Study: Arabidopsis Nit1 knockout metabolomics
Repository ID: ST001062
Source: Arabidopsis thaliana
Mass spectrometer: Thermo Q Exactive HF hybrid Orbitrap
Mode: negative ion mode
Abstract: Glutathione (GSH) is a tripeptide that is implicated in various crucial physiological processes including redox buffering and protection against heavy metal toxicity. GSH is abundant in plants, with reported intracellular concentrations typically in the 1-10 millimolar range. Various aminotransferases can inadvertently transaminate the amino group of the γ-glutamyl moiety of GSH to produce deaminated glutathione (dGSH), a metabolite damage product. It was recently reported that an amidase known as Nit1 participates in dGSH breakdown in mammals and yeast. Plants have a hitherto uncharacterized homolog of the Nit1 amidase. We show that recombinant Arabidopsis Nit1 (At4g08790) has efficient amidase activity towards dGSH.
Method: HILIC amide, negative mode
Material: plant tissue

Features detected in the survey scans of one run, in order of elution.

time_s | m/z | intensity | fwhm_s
290 | 146.9649 | 7.5e5 | 6
290 | 147.0652 | 7.4e5 | 3
290 | 162.9390 | 3.7e5 | 6
290 | 179.0554 | 2.8e5 | 10
290 | 61.9780 | 2.5e5 | 9
290 | 379.1248 | 1.3e6 | 6
290 | 587.1545 | 3.9e5 | 4
290 | 370.1872 | 2.7e5 | 6
290 | 415.0999 | 1.9e5 | 4
290 | 225.0614 | 1.9e5 | 4
291 | 189.8574 | 4.3e5 | 8
291 | 187.8603 | 7.3e5 | 5
291 | 272.0262 | 4.4e5 | 8
291 | 136.8620 | 3.9e5 | 5
292 | 214.8796 | 4.6e5 | 5
292 | 241.8987 | 1.8e5 | 4
292 | 190.0503 | 1.6e6 | 5
292 | 134.8639 | 1.0e6 | 5
292 | 83.0126 | 9.2e5 | 2
292 | 614.1734 | 8.0e5 | 5
292 | 389.1245 | 2.9e5 | 6
293 | 551.1777 | 2.4e6 | 4
293 | 71.0125 | 2.3e6 | 5
293 | 132.8667 | 1.6e6 | 5
293 | 385.1507 | 1.1e6 | 4
293 | 100.0028 | 1.0e6 | 1
293 | 311.1350 | 5.6e5 | 5
294 | 100.0028 | 1.0e6 | 1
294 | 101.0232 | 8.0e5 | 5
295 | 640.1531 | 1.4e6 | 4
295 | 147.0652 | 1.3e6 | 8
295 | 72.9918 | 7.8e5 | 5
295 | 115.0025 | 6.7e5 | 5
295 | 623.1625 | 6.4e5 | 4
295 | 203.1594 | 3.4e5 | 7
295 | 228.0835 | 2.9e5 | 9
295 | 64.1288 | 2.3e5 | 4
295 | 172.9993 | 2.3e5 | 2
295 | 179.0377 | 2.2e5 | 6
295 | 751.1738 | 2.1e5 | 4
